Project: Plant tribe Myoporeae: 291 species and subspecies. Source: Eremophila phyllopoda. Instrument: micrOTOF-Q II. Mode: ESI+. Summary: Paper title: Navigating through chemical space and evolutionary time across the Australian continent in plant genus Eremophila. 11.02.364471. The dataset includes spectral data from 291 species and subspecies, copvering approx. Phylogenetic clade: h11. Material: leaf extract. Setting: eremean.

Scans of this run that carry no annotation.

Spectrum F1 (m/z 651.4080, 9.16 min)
{"data": [[299.2010, 100.0], [281.1895, 81.2], [317.2125, 62.9], [243.1391, 27.0], [300.2039, 22.9], [225.1259, 21.9], [318.2123, 18.2], [282.1891, 16.5], [109.1003, 15.4], [261.1450, 12.7]]}

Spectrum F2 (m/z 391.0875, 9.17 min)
{"data": [[376.0782, 100.0], [358.0685, 35.2], [330.0730, 32.7], [377.0830, 17.6], [375.0721, 12.5], [302.0770, 12.2], [359.0719, 7.7], [361.0549, 7.7], [331.0729, 4.8]]}

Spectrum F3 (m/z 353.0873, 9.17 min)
{"data": [[163.0389, 100.0], [135.0424, 48.2], [317.0784, 15.0], [225.1285, 11.1], [159.0796, 11.1], [109.1008, 10.7], [164.0472, 10.4], [175.0394, 9.8], [307.0934, 9.3], [137.0597, 8.0]]}

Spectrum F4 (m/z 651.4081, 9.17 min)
{"data": [[299.1990, 100.0], [281.1896, 93.5], [317.2125, 63.4], [243.1377, 30.2], [300.2020, 24.6], [225.1246, 16.5], [282.1931, 16.2], [261.1459, 12.2], [318.2132, 11.4], [109.1000, 10.6]]}

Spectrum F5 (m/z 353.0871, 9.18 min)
{"data": [[163.0381, 100.0], [135.0437, 41.2], [307.0921, 15.9], [317.0768, 14.9], [159.0810, 13.9], [137.0600, 13.0], [225.1267, 12.0], [109.1014, 11.5], [164.0423, 11.5], [149.0207, 8.6]]}

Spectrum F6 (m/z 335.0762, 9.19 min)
{"data": [[275.0699, 100.0], [247.0758, 44.8], [305.0798, 41.8], [163.0385, 13.9], [217.0628, 13.8], [248.0812, 13.3], [276.0734, 13.0], [135.0438, 9.7], [306.0874, 9.5], [213.1284, 7.0]]}

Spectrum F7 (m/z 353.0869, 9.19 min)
{"data": [[163.0387, 100.0], [135.0423, 32.5], [159.0795, 14.9], [307.0962, 14.3], [317.0820, 12.8], [175.0402, 11.3], [137.0598, 10.1], [164.0411, 10.0], [281.1917, 8.7], [335.0875, 8.7]]}

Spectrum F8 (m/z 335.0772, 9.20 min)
{"data": [[275.0676, 100.0], [247.0747, 53.8], [305.0836, 33.9], [276.0751, 19.2], [163.0387, 18.2], [306.0860, 10.8], [135.0424, 10.2], [249.0889, 9.8], [217.0629, 8.5], [248.0776, 8.3]]}

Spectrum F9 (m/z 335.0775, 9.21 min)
{"data": [[275.0673, 100.0], [247.0751, 52.1], [305.0826, 27.7], [276.0702, 16.0], [163.0392, 14.1], [135.0435, 13.7], [248.0772, 11.9], [217.0686, 8.2], [277.0722, 8.2], [306.0816, 6.0]]}

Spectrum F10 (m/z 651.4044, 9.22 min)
{"data": [[299.1990, 100.0], [281.1894, 76.2], [317.2106, 68.8], [300.2060, 23.9], [225.1267, 23.1], [243.1397, 20.0], [318.2109, 20.0], [159.0803, 16.9], [109.1001, 15.1], [282.1920, 11.7]]}

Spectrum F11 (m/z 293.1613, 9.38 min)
{"data": [[161.0961, 100.0], [121.0654, 17.4], [159.0820, 15.1], [173.0956, 14.8], [161.0617, 13.6], [147.0877, 9.1], [175.0735, 8.5], [162.1033, 8.4], [239.1446, 8.2], [119.0873, 7.9]]}

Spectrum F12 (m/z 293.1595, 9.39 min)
{"data": [[161.0951, 100.0], [121.0648, 17.4], [175.1111, 15.7], [147.0794, 14.7], [173.0939, 11.7], [162.1007, 11.5], [161.0541, 7.3], [133.0663, 6.4], [239.1418, 6.3], [159.0832, 6.2]]}

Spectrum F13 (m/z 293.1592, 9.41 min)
{"data": [[161.0955, 100.0], [121.0641, 22.6], [147.0802, 17.7], [175.1105, 14.5], [162.0990, 11.0], [173.0956, 9.1], [215.1426, 6.5], [239.1411, 6.3], [159.0786, 6.2], [133.0947, 5.2]]}

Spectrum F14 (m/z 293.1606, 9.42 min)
{"data": [[161.0957, 100.0], [147.0795, 22.9], [121.0638, 14.4], [162.0997, 14.0], [173.0936, 11.5], [175.1113, 10.9], [133.0961, 6.7], [105.0699, 6.5], [159.0796, 6.2], [215.1424, 5.6]]}

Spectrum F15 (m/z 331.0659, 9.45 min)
{"data": [[315.0493, 100.0], [316.0599, 69.7], [270.0494, 57.5], [229.1228, 38.4], [93.0692, 30.8], [287.0545, 24.1], [217.0823, 21.0], [217.0524, 19.8], [199.1000, 18.1], [209.0953, 16.9]]}

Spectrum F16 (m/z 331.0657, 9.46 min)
{"data": [[315.0472, 100.0], [316.0584, 70.1], [270.0595, 27.9], [229.1193, 24.5], [286.0465, 18.8], [187.0754, 18.3], [159.0796, 17.4], [175.0788, 17.4], [317.0616, 16.0], [315.1471, 14.5]]}

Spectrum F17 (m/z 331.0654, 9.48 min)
{"data": [[315.0506, 100.0], [316.0593, 83.3], [229.1193, 42.1], [270.0551, 39.9], [159.0815, 28.9], [171.0819, 24.0], [245.1142, 14.3], [301.0318, 13.5], [317.0558, 13.5], [113.0925, 11.8]]}

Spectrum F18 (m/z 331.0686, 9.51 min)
{"data": [[315.0547, 100.0], [316.0581, 67.2], [171.0789, 36.8], [270.0534, 35.7], [229.1204, 31.0], [213.1232, 25.2], [187.0716, 24.5], [187.1061, 23.1], [159.0800, 22.7], [227.1069, 21.6]]}

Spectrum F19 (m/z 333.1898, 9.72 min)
{"data": [[159.0787, 100.0], [137.0588, 98.3], [163.0772, 51.6], [171.0807, 43.9], [81.0676, 32.6], [161.0599, 25.4], [185.0964, 24.0], [109.1044, 22.9], [160.0839, 20.7], [197.0925, 20.5]]}

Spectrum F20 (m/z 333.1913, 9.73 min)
{"data": [[137.0586, 100.0], [159.0797, 93.1], [163.0745, 52.8], [109.0993, 38.6], [171.0798, 31.6], [225.1290, 23.0], [161.0585, 20.7], [81.0694, 18.8], [144.0562, 17.8], [185.0938, 17.7]]}

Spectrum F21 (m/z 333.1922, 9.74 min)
{"data": [[137.0589, 100.0], [159.0792, 89.6], [163.0752, 47.8], [171.0780, 34.7], [161.0576, 31.4], [131.0824, 25.9], [81.0681, 24.9], [109.1032, 23.3], [177.0921, 20.0], [225.1275, 19.0]]}

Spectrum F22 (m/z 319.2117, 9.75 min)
{"data": [[161.0941, 100.0], [175.1115, 34.2], [159.0794, 21.0], [109.1031, 18.7], [121.0659, 15.8], [215.1435, 14.6], [173.0988, 14.3], [199.1124, 12.3], [225.1284, 12.2], [147.0807, 12.0]]}

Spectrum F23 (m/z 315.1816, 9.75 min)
{"data": [[159.0797, 100.0], [171.0777, 59.6], [173.0977, 50.6], [109.1012, 50.4], [185.0959, 34.4], [239.1424, 29.9], [225.1304, 29.4], [199.1110, 27.1], [213.1265, 26.9], [227.1411, 26.1]]}

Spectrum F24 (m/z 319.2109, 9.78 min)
{"data": [[161.0953, 100.0], [173.0953, 43.3], [109.0990, 37.3], [215.1418, 30.2], [159.0788, 29.4], [175.1103, 29.2], [121.0647, 25.1], [147.0788, 17.6], [225.1354, 15.4], [199.1146, 14.3]]}

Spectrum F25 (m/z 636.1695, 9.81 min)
{"data": [[203.0706, 100.0], [135.0433, 74.6], [204.0772, 17.5], [136.0446, 9.6], [336.1104, 7.0], [305.0837, 6.8], [135.1124, 6.7], [163.0379, 6.3], [203.1377, 6.3], [282.0246, 5.9]]}

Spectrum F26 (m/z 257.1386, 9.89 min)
{"data": [[171.0798, 100.0], [159.0793, 36.4], [185.0946, 29.7], [147.0790, 26.2], [197.0943, 21.9], [172.0844, 20.9], [239.1432, 18.5], [173.0918, 17.0], [121.0650, 16.0], [224.1214, 13.9]]}

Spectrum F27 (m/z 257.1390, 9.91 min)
{"data": [[171.0793, 100.0], [159.0805, 36.0], [185.0951, 26.9], [81.0685, 25.0], [197.0974, 21.3], [173.0952, 20.5], [147.0819, 19.3], [161.0948, 17.7], [121.0635, 16.9], [239.1428, 16.5]]}

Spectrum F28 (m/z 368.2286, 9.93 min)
{"data": [[281.1906, 100.0], [109.1013, 97.1], [159.0792, 70.3], [225.1269, 62.8], [185.0938, 38.0], [173.0965, 29.8], [239.1387, 29.6], [171.0812, 27.2], [299.1996, 26.0], [213.1256, 25.0]]}

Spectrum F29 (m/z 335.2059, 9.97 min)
{"data": [[213.1273, 100.0], [161.0940, 63.5], [159.0808, 58.9], [215.1364, 36.8], [173.0939, 30.2], [214.1367, 24.7], [175.1110, 23.5], [211.1095, 22.2], [171.0814, 20.6], [121.0627, 19.6]]}

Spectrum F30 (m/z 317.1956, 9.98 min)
{"data": [[161.0957, 100.0], [213.1281, 98.1], [281.1927, 92.8], [225.1263, 88.2], [173.0952, 82.8], [159.0793, 77.4], [211.1109, 59.0], [109.1013, 54.7], [199.1131, 46.6], [185.0956, 41.8]]}

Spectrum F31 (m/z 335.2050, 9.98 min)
{"data": [[213.1256, 100.0], [161.0954, 79.3], [159.0804, 38.6], [215.1415, 35.7], [173.0982, 28.0], [175.1148, 21.8], [145.0663, 21.1], [214.1291, 20.1], [211.1142, 19.5], [121.0641, 18.4]]}

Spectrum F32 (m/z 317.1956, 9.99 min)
{"data": [[213.1268, 100.0], [281.1867, 83.6], [225.1256, 80.7], [161.0939, 72.2], [159.0797, 58.3], [171.0790, 56.1], [173.0950, 47.4], [185.0961, 42.8], [199.1112, 42.4], [109.0997, 35.4]]}

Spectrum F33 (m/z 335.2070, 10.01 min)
{"data": [[213.1267, 100.0], [161.0951, 71.6], [159.0803, 39.1], [175.1111, 30.8], [215.1431, 29.1], [171.0789, 26.9], [211.1090, 23.6], [214.1309, 22.6], [173.0993, 18.6], [225.1250, 15.9]]}

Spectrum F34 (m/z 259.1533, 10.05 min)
{"data": [[185.0947, 100.0], [159.0809, 43.2], [199.1083, 35.3], [161.0988, 32.7], [173.0897, 19.9], [212.1158, 15.5], [241.1576, 14.9], [197.0984, 14.5], [186.0972, 14.0], [226.1345, 12.7]]}

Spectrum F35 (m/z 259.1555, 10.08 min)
{"data": [[185.0941, 100.0], [161.0947, 63.4], [159.0795, 45.9], [186.0958, 39.0], [171.0766, 22.9], [187.1075, 19.3], [173.0972, 17.9], [199.1111, 16.6], [197.0953, 15.0], [67.0537, 14.9]]}

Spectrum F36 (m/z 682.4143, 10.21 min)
{"data": [[297.1842, 100.0], [315.1967, 47.5], [333.2045, 27.2], [298.1870, 24.2], [316.1981, 13.2], [350.2332, 8.7], [279.1693, 4.8], [213.1330, 4.7], [299.1874, 4.6], [141.1270, 4.5]]}

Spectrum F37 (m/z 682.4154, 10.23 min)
{"data": [[297.1854, 100.0], [315.1953, 46.0], [298.1852, 21.2], [333.2035, 18.5], [316.1982, 8.3], [279.1734, 7.9], [139.1134, 5.5], [334.2204, 4.9], [213.1300, 3.9]]}

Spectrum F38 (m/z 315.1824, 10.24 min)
{"data": [[213.1272, 100.0], [159.0792, 48.5], [171.0788, 33.2], [185.0953, 29.4], [211.1111, 22.4], [173.0964, 17.1], [223.1106, 16.8], [214.1315, 16.2], [225.1273, 14.4], [198.1028, 13.5]]}

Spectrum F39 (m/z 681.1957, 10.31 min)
{"data": [[177.0532, 100.0], [297.1894, 13.7], [178.0536, 10.9], [339.1142, 9.5], [297.3057, 5.7], [321.0911, 5.2], [297.2515, 4.9], [315.1894, 4.9], [189.0794, 4.8], [225.1412, 4.8]]}

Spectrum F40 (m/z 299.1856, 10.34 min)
{"data": [[213.1251, 100.0], [185.0952, 46.9], [159.0793, 37.6], [171.0827, 36.1], [198.0993, 30.3], [199.1077, 26.2], [197.0944, 24.9], [225.1259, 24.7], [211.1114, 22.9], [109.1011, 21.4]]}

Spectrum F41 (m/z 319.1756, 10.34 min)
{"data": [[213.1270, 100.0], [225.1266, 62.5], [159.0788, 61.9], [214.1311, 34.3], [171.0796, 27.8], [185.0954, 17.2], [201.1254, 17.2], [71.0471, 16.5], [199.1092, 16.2], [160.0836, 15.2]]}

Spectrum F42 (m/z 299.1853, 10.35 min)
{"data": [[213.1275, 100.0], [171.0803, 46.4], [159.0789, 38.7], [185.0947, 33.8], [225.1262, 27.3], [211.1077, 21.9], [198.1012, 16.9], [197.0908, 15.8], [173.0922, 13.0], [81.0692, 11.3]]}

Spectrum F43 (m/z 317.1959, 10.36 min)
{"data": [[213.1271, 100.0], [159.0794, 45.3], [171.0804, 24.7], [214.1294, 21.1], [185.0958, 18.5], [225.1285, 18.1], [173.0931, 9.7], [198.1046, 9.4], [199.1103, 9.3], [211.1101, 8.2]]}

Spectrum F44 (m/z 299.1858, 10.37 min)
{"data": [[213.1274, 100.0], [159.0772, 34.5], [171.0796, 32.6], [185.0945, 28.2], [225.1259, 25.1], [198.1060, 21.4], [173.0948, 18.1], [214.1297, 13.9], [211.1175, 10.2], [199.1112, 8.5]]}

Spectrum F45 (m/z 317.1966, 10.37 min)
{"data": [[213.1277, 100.0], [159.0796, 41.7], [171.0794, 20.4], [185.0956, 19.2], [214.1320, 15.0], [225.1282, 12.7], [211.1127, 9.8], [198.1050, 8.8], [173.0961, 8.0], [109.1019, 6.2]]}

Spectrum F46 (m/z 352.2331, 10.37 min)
{"data": [[213.1266, 100.0], [225.1240, 28.8], [171.0798, 24.4], [159.0815, 23.2], [127.1122, 20.8], [123.1158, 14.6], [185.0963, 14.6], [173.0923, 13.7], [214.1237, 13.7], [281.1899, 13.7]]}

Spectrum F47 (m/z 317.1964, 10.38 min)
{"data": [[213.1271, 100.0], [159.0799, 42.3], [171.0795, 20.9], [214.1286, 14.8], [225.1261, 11.8], [185.0967, 11.2], [198.1007, 9.9], [173.0965, 7.6], [211.1107, 7.4], [71.0485, 6.9]]}

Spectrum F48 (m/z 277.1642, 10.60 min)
{"data": [[161.0943, 100.0], [173.0945, 49.9], [185.0950, 43.6], [159.0821, 32.0], [147.0809, 29.3], [171.0785, 23.8], [199.1091, 23.2], [162.0981, 22.1], [215.1469, 20.1], [175.1113, 18.4]]}

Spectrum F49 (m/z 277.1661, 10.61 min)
{"data": [[161.0964, 100.0], [159.0814, 54.0], [173.0933, 43.0], [215.1420, 39.5], [185.0949, 29.8], [147.0803, 29.4], [175.1128, 25.3], [121.0649, 23.0], [171.0869, 17.1], [81.0686, 15.3]]}

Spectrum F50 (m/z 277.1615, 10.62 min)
{"data": [[161.0945, 100.0], [121.0625, 24.9], [173.0936, 23.9], [159.0788, 22.2], [185.0978, 22.0], [215.1431, 20.2], [147.0784, 19.3], [175.1092, 18.8], [171.0792, 17.9], [199.1104, 11.8]]}

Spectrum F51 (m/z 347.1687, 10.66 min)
{"data": [[109.1004, 100.0], [193.0871, 15.2], [245.0819, 13.2], [110.1024, 12.2], [229.0838, 12.1], [81.0681, 10.1], [95.0864, 9.7], [197.1079, 7.9], [301.2038, 7.8], [199.0784, 7.6]]}

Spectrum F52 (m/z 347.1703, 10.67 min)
{"data": [[109.1017, 100.0], [193.0854, 20.8], [67.0539, 16.4], [217.0847, 11.0], [95.0856, 8.5], [173.0593, 8.4], [121.1026, 8.2], [110.1065, 7.6], [107.0853, 7.2], [175.0740, 7.1]]}

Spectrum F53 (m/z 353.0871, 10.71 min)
{"data": [[135.0433, 100.0], [149.0234, 13.5], [323.0939, 11.1], [136.0484, 10.0], [173.0637, 8.0], [203.0750, 5.8], [201.0529, 5.3], [159.0837, 5.0], [93.0648, 3.7], [215.1435, 3.5]]}

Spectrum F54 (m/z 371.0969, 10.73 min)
{"data": [[149.0221, 100.0], [135.0440, 31.8], [157.0667, 12.3], [201.0516, 11.8], [150.0262, 8.8], [151.0375, 8.0], [189.0539, 7.3], [219.0710, 6.4], [323.0927, 6.2], [293.0771, 5.7]]}

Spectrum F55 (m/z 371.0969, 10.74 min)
{"data": [[149.0228, 100.0], [135.0434, 35.3], [157.0640, 11.5], [150.0270, 10.9], [187.0759, 8.1], [323.0911, 7.3], [201.0554, 7.2], [151.0386, 6.8], [305.0815, 6.8], [189.0498, 6.4]]}

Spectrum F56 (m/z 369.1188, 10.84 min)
{"data": [[149.0231, 100.0], [135.0429, 45.4], [201.0525, 12.5], [157.0650, 9.8], [187.0736, 8.2], [323.0890, 7.0], [189.0542, 6.6], [173.0557, 6.3], [151.0374, 5.7], [150.0271, 5.5]]}

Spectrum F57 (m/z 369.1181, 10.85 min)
{"data": [[149.0223, 100.0], [135.0431, 35.4], [201.0511, 13.7], [157.0632, 11.2], [323.0987, 8.3], [151.0372, 6.7], [335.0906, 6.0], [189.0564, 5.9], [173.0564, 5.7], [219.0646, 5.5]]}

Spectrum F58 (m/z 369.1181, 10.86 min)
{"data": [[149.0229, 100.0], [135.0429, 36.6], [187.0767, 10.1], [157.0676, 9.3], [323.0893, 9.1], [201.0557, 8.9], [151.0393, 8.0], [305.0824, 8.0], [277.0854, 7.5], [324.0979, 5.8]]}

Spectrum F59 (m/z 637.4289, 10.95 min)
{"data": [[283.2046, 100.0], [301.2207, 29.4], [175.1106, 24.4], [161.0960, 23.7], [227.1453, 22.0], [284.2144, 20.0], [109.1013, 14.7], [173.0962, 12.0], [302.2137, 9.4], [185.0947, 7.6]]}

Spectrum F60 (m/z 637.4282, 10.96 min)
{"data": [[283.2050, 100.0], [301.2139, 49.9], [109.0995, 28.1], [161.0960, 26.5], [175.1110, 26.3], [284.2094, 25.9], [227.1469, 23.3], [302.2266, 10.6], [173.0916, 9.4], [123.1156, 8.1]]}

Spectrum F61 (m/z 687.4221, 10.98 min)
{"data": [[299.2033, 100.0], [317.2125, 43.5], [213.1271, 28.7], [300.2056, 22.7], [281.1887, 19.6], [318.2216, 18.4], [283.2062, 10.0], [335.2155, 7.8], [127.1106, 7.4], [159.0870, 7.3]]}

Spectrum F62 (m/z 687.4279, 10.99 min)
{"data": [[299.1991, 100.0], [317.2108, 39.0], [281.1893, 22.5], [213.1289, 15.6], [300.2135, 15.3], [318.2133, 9.8], [159.0797, 9.8], [127.1104, 9.6], [283.2209, 6.8], [141.1250, 5.8]]}

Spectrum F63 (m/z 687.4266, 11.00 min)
{"data": [[299.2009, 100.0], [317.2139, 87.9], [300.2053, 30.6], [281.1904, 21.4], [318.2104, 19.4], [213.1305, 19.0], [159.0798, 14.9], [335.2153, 11.9], [127.1116, 11.0], [175.1072, 10.3]]}

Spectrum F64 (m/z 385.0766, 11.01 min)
{"data": [[149.0241, 100.0], [135.0428, 32.2], [151.0365, 26.4], [293.0822, 25.3], [265.0847, 20.5], [305.0826, 19.9], [323.0972, 14.7], [201.0527, 11.5], [171.0442, 9.9], [150.0538, 7.9]]}

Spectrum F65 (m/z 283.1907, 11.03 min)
{"data": [[161.0943, 100.0], [185.0941, 69.2], [175.1109, 65.9], [109.1015, 62.5], [227.1428, 55.2], [173.0945, 53.2], [81.0693, 48.2], [199.1107, 47.4], [213.1279, 27.4], [95.0851, 25.0]]}

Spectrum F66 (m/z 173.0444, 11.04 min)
{"data": [[115.0539, 100.0], [145.0644, 19.7], [160.0499, 13.6], [131.0432, 12.5], [121.0663, 11.8], [158.0734, 11.3], [132.0536, 9.4], [105.0684, 8.5], [157.0620, 8.1], [143.0478, 7.0]]}

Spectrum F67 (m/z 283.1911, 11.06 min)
{"data": [[161.0951, 100.0], [175.1126, 83.1], [185.0951, 71.4], [109.1017, 66.1], [81.0689, 55.2], [227.1478, 52.2], [173.0931, 47.2], [123.1145, 43.2], [187.1129, 39.0], [95.0856, 32.7]]}

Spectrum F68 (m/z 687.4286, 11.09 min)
{"data": [[299.1979, 100.0], [317.2106, 53.8], [281.1888, 24.9], [300.2000, 21.0], [213.1276, 19.9], [318.2147, 11.6], [159.0800, 10.1], [127.1116, 8.9], [335.2226, 6.7], [225.1253, 4.0]]}

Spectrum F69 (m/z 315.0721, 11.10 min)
{"data": [[300.0637, 100.0], [177.0910, 59.7], [213.1220, 48.4], [173.0907, 37.7], [225.1275, 36.0], [159.0818, 32.8], [301.0640, 29.5], [161.0980, 21.3], [211.1044, 19.3], [109.1029, 18.7]]}

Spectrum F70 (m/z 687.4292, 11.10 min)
{"data": [[299.2003, 100.0], [317.2130, 60.8], [300.2011, 28.9], [281.1888, 24.4], [213.1253, 16.9], [159.0791, 10.7], [318.2138, 10.1], [127.1109, 9.3], [141.1246, 5.8], [282.1967, 5.1]]}

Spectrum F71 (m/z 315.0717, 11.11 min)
{"data": [[300.0622, 100.0], [177.0944, 17.1], [159.0785, 16.8], [301.0672, 15.9], [225.1270, 15.8], [168.0101, 9.5], [213.1243, 9.4], [173.0968, 9.0], [211.1111, 8.7], [226.1131, 8.6]]}

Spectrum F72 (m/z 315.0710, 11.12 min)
{"data": [[300.0622, 100.0], [301.0665, 18.8], [159.0795, 9.5], [213.1252, 8.9], [272.0695, 8.9], [168.0051, 7.3], [225.1246, 5.6], [302.0724, 5.4], [135.0423, 4.9], [133.0721, 4.3]]}

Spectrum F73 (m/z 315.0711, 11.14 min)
{"data": [[300.0630, 100.0], [301.0644, 13.5], [272.0686, 10.1], [213.1259, 8.6], [168.0042, 8.3], [159.0797, 4.3]]}

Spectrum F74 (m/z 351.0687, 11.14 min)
{"data": [[135.0435, 100.0], [149.0235, 16.2], [213.1246, 11.1], [323.0868, 9.3], [136.0443, 5.9], [159.0778, 5.9], [265.0830, 4.8], [173.0615, 4.0], [203.0707, 3.6], [281.1885, 3.5]]}

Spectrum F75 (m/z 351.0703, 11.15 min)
{"data": [[135.0438, 100.0], [149.0213, 24.0], [213.1271, 16.9], [323.0877, 7.1], [136.0477, 6.9], [159.0779, 6.9], [173.0653, 3.2]]}

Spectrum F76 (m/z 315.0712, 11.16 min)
{"data": [[300.0611, 100.0], [301.0635, 17.3], [168.0049, 9.2], [213.1292, 8.7], [272.0648, 6.3], [159.0788, 4.3], [133.0654, 3.1]]}

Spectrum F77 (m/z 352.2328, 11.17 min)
{"data": [[135.0438, 100.0], [213.1261, 20.6], [149.0214, 20.4], [159.0792, 9.8], [161.0933, 7.7], [323.0928, 7.5], [136.0468, 7.1], [173.0588, 5.6], [299.2000, 4.6], [201.0538, 3.8]]}

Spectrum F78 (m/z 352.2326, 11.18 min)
{"data": [[135.0436, 100.0], [213.1276, 20.4], [149.0221, 15.7], [159.0800, 11.1], [323.0862, 6.7], [215.1444, 5.5], [171.0764, 4.5], [299.2040, 4.2], [136.0462, 4.2], [127.1125, 4.1]]}

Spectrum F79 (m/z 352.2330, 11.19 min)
{"data": [[135.0438, 100.0], [213.1277, 21.6], [149.0226, 20.2], [159.0795, 12.4], [136.0462, 11.4], [161.0958, 7.9], [299.2075, 7.7], [173.0953, 6.6], [214.1256, 6.3], [215.1396, 6.0]]}

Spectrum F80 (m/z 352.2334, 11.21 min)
{"data": [[135.0439, 100.0], [213.1252, 19.0], [149.0243, 14.1], [159.0810, 12.9], [323.0918, 7.8], [214.1351, 7.5], [225.1277, 6.2], [136.0457, 5.3], [161.0978, 5.1], [171.0813, 5.0]]}

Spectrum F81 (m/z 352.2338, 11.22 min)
{"data": [[135.0433, 100.0], [149.0238, 14.8], [213.1265, 14.4], [136.0454, 8.3], [159.0797, 8.2], [323.0911, 7.1], [161.0956, 6.9], [173.0920, 4.2], [215.1444, 4.1], [201.0525, 3.7]]}

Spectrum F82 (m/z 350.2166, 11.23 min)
{"data": [[135.0428, 100.0], [213.1247, 50.1], [149.0221, 27.6], [159.0817, 17.2], [161.0965, 15.7], [199.1098, 15.1], [215.1438, 13.8], [225.1224, 12.9], [243.1397, 11.4], [241.1172, 11.3]]}

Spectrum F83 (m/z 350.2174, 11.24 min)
{"data": [[135.0441, 100.0], [149.0222, 16.7], [213.1271, 16.5], [199.1095, 12.2], [161.1037, 11.9], [225.1260, 10.7], [241.1214, 10.7], [159.0823, 8.7], [163.0438, 6.8], [171.0804, 6.7]]}

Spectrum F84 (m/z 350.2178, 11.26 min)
{"data": [[135.0436, 100.0], [149.0224, 23.0], [213.1252, 15.4], [199.1142, 14.1], [241.1242, 13.6], [225.1318, 9.1], [161.0948, 9.1], [159.0789, 8.2], [163.0439, 7.7], [323.0950, 7.7]]}

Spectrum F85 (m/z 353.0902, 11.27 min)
{"data": [[135.0431, 100.0], [149.0219, 14.2], [163.0386, 13.3], [136.0475, 7.4], [323.0877, 5.1], [173.0582, 4.3], [213.1242, 3.1]]}

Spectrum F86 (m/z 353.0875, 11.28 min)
{"data": [[135.0439, 100.0], [149.0222, 14.2], [163.0391, 12.7], [136.0458, 11.0], [323.0923, 7.1], [317.0769, 5.2], [203.0731, 3.6], [173.0617, 3.4]]}

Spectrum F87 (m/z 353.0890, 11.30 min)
{"data": [[135.0442, 100.0], [163.0390, 22.1], [149.0217, 15.9], [136.0473, 8.5], [335.0856, 4.7], [201.0506, 4.5], [317.0780, 4.3], [323.0966, 4.2], [175.0393, 3.1]]}

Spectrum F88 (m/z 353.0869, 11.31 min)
{"data": [[135.0438, 100.0], [163.0401, 20.3], [149.0227, 16.2], [136.0468, 8.3], [323.0941, 6.4], [203.0690, 4.3], [317.0856, 4.2], [173.0641, 3.2]]}

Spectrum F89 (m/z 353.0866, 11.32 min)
{"data": [[135.0434, 100.0], [163.0392, 19.1], [149.0216, 17.1], [136.0479, 12.2], [323.0915, 5.4], [173.0576, 4.0], [175.0369, 3.6], [305.0799, 3.1], [307.0986, 3.1]]}

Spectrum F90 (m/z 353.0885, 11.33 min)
{"data": [[135.0439, 100.0], [163.0396, 17.1], [149.0253, 15.5], [136.0478, 7.9], [323.0952, 6.5], [173.0610, 4.9], [201.0526, 3.4]]}

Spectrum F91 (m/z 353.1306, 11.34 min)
{"data": [[135.0433, 100.0], [163.0385, 17.0], [149.0226, 16.9], [136.0464, 7.5], [323.0868, 6.1], [307.1061, 3.6], [203.0681, 3.2]]}

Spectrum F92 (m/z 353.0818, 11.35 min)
{"data": [[135.0439, 100.0], [163.0366, 16.7], [149.0235, 14.1], [136.0462, 10.4], [323.0893, 5.7], [317.0823, 4.9], [173.0605, 3.8], [203.0664, 3.4]]}

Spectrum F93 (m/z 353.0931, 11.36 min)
{"data": [[135.0434, 100.0], [149.0239, 19.1], [163.0388, 14.5], [323.0942, 8.5], [136.0465, 8.0], [323.1430, 3.1], [307.0972, 3.1], [335.0864, 3.0]]}

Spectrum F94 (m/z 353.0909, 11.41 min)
{"data": [[135.0438, 100.0], [149.0234, 19.8], [136.0462, 11.2], [323.0876, 7.8], [163.0381, 7.8], [201.0532, 3.9], [173.0639, 3.8], [203.0688, 3.6], [143.0523, 3.2]]}

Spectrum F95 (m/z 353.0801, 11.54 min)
{"data": [[135.0434, 100.0], [149.0230, 23.0], [136.0480, 12.2], [323.0924, 6.1], [173.0577, 3.4], [163.0369, 3.2]]}

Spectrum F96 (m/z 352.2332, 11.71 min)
{"data": [[135.0435, 100.0], [149.0226, 34.6], [213.1273, 10.5], [136.0494, 7.2], [323.0919, 5.4], [159.0824, 4.8], [150.0301, 4.6], [171.0773, 4.5], [161.0945, 4.3], [203.0672, 4.0]]}

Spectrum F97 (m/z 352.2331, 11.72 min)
{"data": [[135.0437, 100.0], [149.0224, 45.6], [213.1271, 16.0], [159.0803, 11.7], [136.0477, 9.6], [323.0873, 6.4], [161.0963, 5.4], [203.0714, 5.3], [171.0782, 5.1], [173.0893, 4.6]]}

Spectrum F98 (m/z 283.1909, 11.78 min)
{"data": [[270.0520, 100.0], [242.0592, 57.6], [185.0967, 47.9], [161.0930, 42.4], [213.1261, 29.8], [227.1472, 27.1], [109.0996, 16.7], [199.1222, 14.8], [69.0713, 14.7], [241.1636, 14.1]]}

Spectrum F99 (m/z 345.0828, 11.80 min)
{"data": [[330.0741, 100.0], [312.0634, 65.8], [284.0640, 50.9], [256.0758, 34.0], [285.0705, 18.8], [313.0647, 17.8], [331.0736, 14.0], [109.0989, 11.8], [95.0859, 10.6], [343.0736, 10.5]]}

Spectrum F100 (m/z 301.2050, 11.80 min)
{"data": [[161.0950, 100.0], [109.1002, 70.9], [185.0965, 45.0], [69.0703, 40.9], [227.1382, 34.1], [175.1106, 30.2], [199.1143, 23.5], [213.1272, 22.4], [173.0944, 19.6], [135.0781, 14.2]]}

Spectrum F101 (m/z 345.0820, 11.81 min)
{"data": [[330.0728, 100.0], [312.0637, 80.2], [284.0676, 66.4], [256.0727, 25.6], [331.0707, 24.3], [285.0686, 17.4], [313.0648, 10.9], [301.0756, 9.9], [343.0733, 7.9], [135.0435, 7.0]]}

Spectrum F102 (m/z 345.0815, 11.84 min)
{"data": [[330.0720, 100.0], [312.0621, 62.0], [284.0665, 46.9], [256.0713, 24.7], [331.0760, 17.0], [313.0674, 14.5], [285.0689, 8.1], [329.0676, 6.6], [332.0732, 4.1], [135.0460, 3.6]]}

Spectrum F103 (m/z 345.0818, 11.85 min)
{"data": [[330.0725, 100.0], [312.0641, 69.4], [284.0674, 63.9], [256.0709, 24.6], [331.0769, 14.4], [313.0634, 14.3], [285.0703, 10.4], [329.0725, 5.8], [300.0603, 4.7], [257.0721, 3.1]]}

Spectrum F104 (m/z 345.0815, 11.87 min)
{"data": [[330.0718, 100.0], [312.0613, 72.7], [284.0672, 59.0], [256.0712, 29.8], [331.0758, 17.4], [313.0648, 16.3], [285.0783, 9.2], [109.1007, 6.7], [329.0659, 6.3], [300.0584, 4.5]]}

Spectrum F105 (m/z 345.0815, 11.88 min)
{"data": [[330.0730, 100.0], [312.0627, 63.1], [284.0697, 52.3], [256.0724, 30.6], [331.0711, 23.2], [109.0994, 18.5], [313.0698, 10.6], [329.0615, 9.8], [285.0728, 6.8], [287.0553, 5.0]]}

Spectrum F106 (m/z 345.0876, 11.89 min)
{"data": [[330.0714, 100.0], [312.0637, 60.6], [284.0691, 41.4], [256.0735, 21.8], [285.0668, 18.4], [109.1008, 17.3], [331.0811, 10.3], [313.0660, 9.1], [329.0544, 5.8], [329.0971, 5.0]]}

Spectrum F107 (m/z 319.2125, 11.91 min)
{"data": [[173.0933, 100.0], [175.1102, 73.9], [213.1248, 51.0], [185.0974, 43.2], [161.0948, 41.6], [159.0806, 39.2], [109.0996, 38.4], [171.0800, 34.8], [81.0684, 25.4], [69.0691, 23.7]]}

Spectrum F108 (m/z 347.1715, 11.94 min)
{"data": [[109.1006, 100.0], [345.0970, 26.6], [313.1744, 20.6], [247.0908, 16.1], [330.0679, 15.3], [67.0552, 14.8], [215.0726, 13.5], [229.0846, 13.0], [121.0984, 10.7], [331.0853, 10.7]]}

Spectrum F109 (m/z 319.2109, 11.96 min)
{"data": [[173.0954, 100.0], [175.1107, 69.6], [185.0955, 46.4], [159.0799, 42.5], [161.0954, 38.5], [213.1276, 37.4], [199.1114, 33.8], [171.0805, 32.7], [227.1432, 21.2], [69.0690, 19.1]]}

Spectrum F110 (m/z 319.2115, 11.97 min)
{"data": [[173.0952, 100.0], [175.1105, 70.6], [159.0796, 53.5], [185.0952, 46.2], [161.0961, 39.3], [213.1264, 37.4], [171.0803, 33.4], [199.1118, 30.2], [227.1424, 22.3], [69.0693, 22.0]]}

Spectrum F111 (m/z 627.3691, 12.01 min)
{"data": [[257.1519, 100.0], [299.1923, 38.5], [227.1397, 37.9], [239.1402, 30.0], [258.1559, 18.7], [275.1670, 11.3], [300.1990, 11.1], [317.2253, 10.0], [159.0811, 9.1], [228.1520, 9.1]]}

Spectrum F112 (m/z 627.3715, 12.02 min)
{"data": [[257.1524, 100.0], [227.1402, 32.8], [299.1978, 27.8], [239.1440, 25.2], [258.1568, 19.7], [317.2058, 18.4], [229.1600, 18.1], [281.1833, 14.9], [275.1661, 11.5], [317.2498, 10.9]]}

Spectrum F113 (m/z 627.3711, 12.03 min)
{"data": [[257.1526, 100.0], [227.1421, 30.5], [258.1569, 25.8], [229.1581, 21.5], [239.1421, 21.2], [299.2072, 18.8], [317.2147, 12.5], [275.1643, 10.3], [213.1248, 9.0], [230.1629, 7.2]]}

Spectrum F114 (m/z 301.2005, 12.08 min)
{"data": [[227.1429, 100.0], [185.0951, 83.7], [175.1104, 79.7], [173.0957, 47.0], [161.0963, 43.3], [159.0797, 30.3], [228.1475, 28.6], [199.1133, 25.5], [171.0792, 25.1], [81.0692, 22.0]]}

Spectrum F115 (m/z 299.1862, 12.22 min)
{"data": [[161.0950, 100.0], [159.0798, 72.8], [173.0947, 41.6], [199.1113, 24.9], [185.0958, 23.9], [175.1099, 22.2], [227.1441, 17.7], [187.1123, 17.6], [213.1253, 17.5], [125.0932, 15.5]]}

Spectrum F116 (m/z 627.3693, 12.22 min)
{"data": [[257.1534, 100.0], [239.1453, 17.2], [227.1425, 16.6], [258.1535, 16.5], [299.2043, 16.3], [275.1661, 12.4], [159.0767, 10.9], [229.1570, 9.8], [281.1847, 9.5], [213.1181, 8.4]]}

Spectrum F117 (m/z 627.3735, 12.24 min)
{"data": [[257.1530, 100.0], [239.1423, 35.9], [258.1548, 30.5], [227.1504, 30.2], [299.1964, 23.1], [275.1597, 22.4], [229.1576, 14.8], [317.2144, 12.5], [159.0783, 11.7], [281.1842, 11.6]]}

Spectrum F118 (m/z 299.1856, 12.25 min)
{"data": [[161.0960, 100.0], [159.0803, 80.7], [173.0966, 32.8], [213.1276, 18.7], [215.1419, 17.1], [225.1311, 15.5], [185.0941, 14.6], [187.1175, 14.4], [160.0856, 12.0], [69.0328, 10.4]]}
